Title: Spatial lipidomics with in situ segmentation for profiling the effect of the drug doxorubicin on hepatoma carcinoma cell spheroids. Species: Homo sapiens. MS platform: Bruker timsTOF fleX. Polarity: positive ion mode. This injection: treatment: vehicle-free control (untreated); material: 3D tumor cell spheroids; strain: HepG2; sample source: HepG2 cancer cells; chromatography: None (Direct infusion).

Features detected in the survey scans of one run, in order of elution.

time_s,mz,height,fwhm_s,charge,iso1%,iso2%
471,706.529,5.0e3,0,1,42,-
471,754.526,4.5e3,0,1,46,-
471,808.573,3.5e3,0,1,48,-
472,361.967,4.3e3,0,-,-,-
472,247.085,4.0e3,0,1,17,-
472,433.233,3.9e3,0,1,31,-
472,357.973,3.6e3,0,-,-,-
472,395.111,1.9e4,2,-,-,-
473,366.104,1.5e4,2,-,-,-
473,261.084,4.4e3,2,1,11,-
473,367.106,3.5e3,2,-,-,-
474,283.057,4.5e3,1,1,32,-
474,758.560,5.3e3,0,-,-,-
474,706.528,4.9e3,0,-,-,-
474,457.014,5.0e3,0,-,-,-
474,273.035,1.2e4,1,-,-,-
475,760.575,1.8e4,1,1,45,14
475,732.544,1.3e4,1,1,47,-
475,706.529,7.3e3,1,1,42,11
475,786.591,7.2e3,1,1,51,-
475,758.560,6.3e3,1,1,44,-
475,361.967,4.3e3,0,-,-,-
475,788.605,3.8e3,1,-,-,-
475,273.036,1.2e4,1,1,19,-
476,273.036,9.4e3,0,-,-,-
476,361.967,3.9e3,0,1,33,-
476,273.035,1.9e4,0,1,16,-
476,273.035,8.0e3,0,-,-,-
477,788.605,4.4e3,0,1,41,17
477,810.587,3.8e3,1,1,49,-
477,261.085,3.6e3,0,-,-,-
477,273.035,7.9e3,0,1,21,-
477,782.557,9.9e3,1,1,44,26
478,382.820,8.7e3,0,-,-,-
479,273.036,1.0e4,1,1,18,-
479,734.559,5.6e3,2,-,-,-
479,758.559,4.3e3,3,-,-,-
479,732.545,8.8e3,2,1,42,-
479,706.529,7.5e3,2,1,43,12
479,754.526,5.1e3,2,1,43,-
479,728.511,4.7e3,1,1,37,22
479,756.541,4.3e3,1,-,-,-
479,786.591,6.2e3,1,-,-,-
480,273.036,1.6e4,0,1,18,-
480,361.967,5.3e3,0,-,-,-
481,261.084,4.6e3,0,-,-,-
482,361.967,5.7e3,1,1,36,6
482,333.014,3.9e3,1,1,16,9
482,283.057,1.4e4,0,1,27,-
482,357.973,3.9e3,1,1,23,14
482,301.067,4.0e3,0,1,18,-
483,283.065,4.3e3,0,-,-,-
483,760.575,1.5e4,1,1,46,16
483,732.544,1.0e4,1,1,47,-
483,786.590,6.7e3,1,1,45,-
483,758.560,4.5e3,1,1,49,-
483,808.572,3.5e3,2,1,41,-
483,273.036,1.7e4,0,1,17,-
483,361.967,4.3e3,1,1,33,6
483,457.014,5.3e3,0,-,-,-
484,706.529,6.5e3,1,1,44,12
484,395.111,6.2e3,1,-,-,-
484,754.526,5.3e3,2,1,46,-
484,788.605,3.9e3,1,-,-,-
485,273.036,1.2e4,0,-,-,-
486,273.036,1.1e4,1,1,18,-
487,782.557,1.1e4,2,1,49,23
487,754.526,5.7e3,1,1,46,-
487,728.511,4.8e3,1,1,39,-
487,756.541,4.6e3,1,1,45,-
487,810.587,3.6e3,2,1,48,23
487,311.240,3.5e3,0,-,-,-
487,734.559,6.0e3,1,-,-,-
487,361.967,5.0e3,0,1,31,-
487,357.972,3.8e3,0,1,25,18
488,706.529,7.9e3,1,1,39,8
488,786.591,5.6e3,0,-,-,-
489,283.066,3.7e3,1,-,-,-
489,760.575,1.4e4,1,1,47,15
489,732.544,1.2e4,1,1,40,-
489,758.559,5.7e3,1,1,39,-
489,283.057,9.0e3,0,1,26,-
489,361.967,8.3e3,0,1,33,12
489,357.973,7.2e3,0,1,21,14
489,247.085,6.1e3,0,1,9,-
489,375.983,4.6e3,0,1,24,-
489,245.041,4.2e3,0,-,-,-
489,333.014,4.2e3,1,1,17,-
489,433.233,4.0e3,0,1,31,-
489,395.111,1.1e4,1,1,16,3
491,361.967,7.3e3,1,-,-,-
491,732.544,8.1e3,1,-,-,-
491,433.233,6.7e3,0,1,35,-
491,247.085,4.6e3,0,1,18,-
491,333.014,4.5e3,1,1,14,-
491,357.973,4.1e3,0,1,23,14
491,758.560,4.1e3,1,-,-,-
491,283.057,6.3e3,1,1,29,-
492,395.111,1.1e4,1,-,-,-
492,283.065,4.6e3,0,-,-,-
492,273.036,1.6e4,0,-,-,-
492,361.967,4.6e3,0,-,-,-
492,760.575,2.0e4,2,1,44,-
492,732.544,1.6e4,1,1,48,-
492,786.591,9.0e3,2,1,48,-
492,706.529,8.3e3,1,1,45,-
492,758.559,7.4e3,1,1,43,-
492,788.605,4.4e3,1,-,-,-
492,704.513,3.7e3,1,1,39,-
493,734.558,5.0e3,1,1,38,-
494,395.111,6.2e3,0,1,14,-
494,273.036,5.9e3,1,-,-,-
494,283.066,3.7e3,0,1,18,-
494,457.013,3.6e3,0,-,-,-
494,786.591,4.2e3,1,1,49,-
494,758.559,3.7e3,1,1,51,-
494,782.557,1.1e4,1,1,47,25
494,761.579,5.9e3,1,-,-,-
494,754.526,5.8e3,1,1,50,-
494,734.559,5.4e3,1,1,40,-
494,261.084,4.7e3,1,-,-,-
494,728.511,4.6e3,1,-,-,-
494,756.541,4.5e3,1,1,44,-
494,808.572,4.2e3,1,1,45,-
494,810.588,3.9e3,1,1,42,28
495,782.557,1.1e4,3,-,-,-
495,756.541,5.0e3,3,1,38,-
495,808.572,3.5e3,3,-,-,-
495,273.036,1.1e4,0,1,16,-
495,783.561,4.3e3,3,-,-,-
496,283.066,3.6e3,1,-,-,-
496,728.511,5.0e3,1,1,33,-
496,754.526,5.0e3,2,-,-,-
496,433.233,3.7e3,0,1,34,9
496,760.575,1.8e4,1,1,49,18
496,732.545,1.5e4,0,1,43,-
496,706.529,1.3e4,0,1,39,8
496,734.559,8.7e3,1,1,37,13
496,758.559,5.9e3,1,1,54,-
496,361.968,4.6e3,1,1,40,10
496,788.605,4.5e3,1,1,43,12
497,273.036,1.9e4,0,1,19,-
497,786.591,6.9e3,1,-,-,-
498,706.529,5.0e3,1,1,39,10
498,361.967,7.1e3,0,1,38,6
498,357.973,5.5e3,0,1,28,11
498,247.085,5.4e3,0,1,14,-
498,261.084,4.6e3,1,-,-,-
498,203.050,3.5e3,0,-,-,-
500,361.967,9.4e3,1,1,34,6
500,433.233,5.8e3,1,1,27,-
500,247.085,4.4e3,0,1,16,-
500,357.973,4.0e3,1,1,25,19
500,203.059,4.0e3,0,1,13,-
500,650.431,3.8e3,1,-,-,-
500,333.014,4.3e3,1,1,19,-
500,283.056,4.2e3,1,-,-,-
501,361.967,4.1e3,0,1,38,-
501,382.820,5.5e3,1,-,-,-
501,496.715,4.7e3,1,-,-,-
501,381.813,3.7e3,1,-,-,-
501,786.591,6.4e3,1,1,49,-
501,788.605,4.2e3,3,1,41,-
501,808.572,3.9e3,2,1,46,-
501,760.575,1.5e4,1,1,44,-
501,732.544,1.1e4,1,1,45,-
501,706.529,7.2e3,2,-,-,-
501,758.559,6.1e3,1,1,39,-
501,273.036,1.3e4,0,-,-,-
501,361.967,4.1e3,1,1,34,-
502,782.557,9.3e3,2,-,-,-
502,754.526,5.4e3,1,1,41,-
502,734.559,5.3e3,2,1,40,-
503,273.036,8.5e3,1,-,-,-
503,783.560,4.4e3,2,1,54,-
503,810.588,3.6e3,2,1,44,27
503,395.111,6.2e3,1,-,-,-
503,261.084,4.3e3,1,-,-,-
503,283.066,3.9e3,1,-,-,-
503,728.511,3.5e3,2,-,-,-
503,273.036,1.0e4,0,1,15,-
503,758.559,4.0e3,1,-,-,-
503,786.590,3.6e3,1,1,54,-
504,734.559,7.8e3,1,1,40,11
504,728.511,4.8e3,2,1,43,-
504,782.557,1.1e4,2,1,48,28
504,756.541,6.0e3,2,1,41,-
504,754.526,5.8e3,2,1,42,-
504,808.572,3.9e3,1,1,44,-
504,810.587,3.6e3,2,1,53,-
504,283.066,4.1e3,1,1,12,-
505,273.036,8.7e3,1,1,17,-
505,706.529,5.8e3,1,-,-,-
506,732.544,9.9e3,1,1,45,-
506,786.591,7.6e3,0,1,45,-
506,758.560,4.8e3,1,1,46,-
506,760.575,1.4e4,1,1,44,-
506,361.968,5.5e3,0,1,37,-
507,366.104,1.0e4,1,-,-,-
507,261.084,3.9e3,1,1,9,-
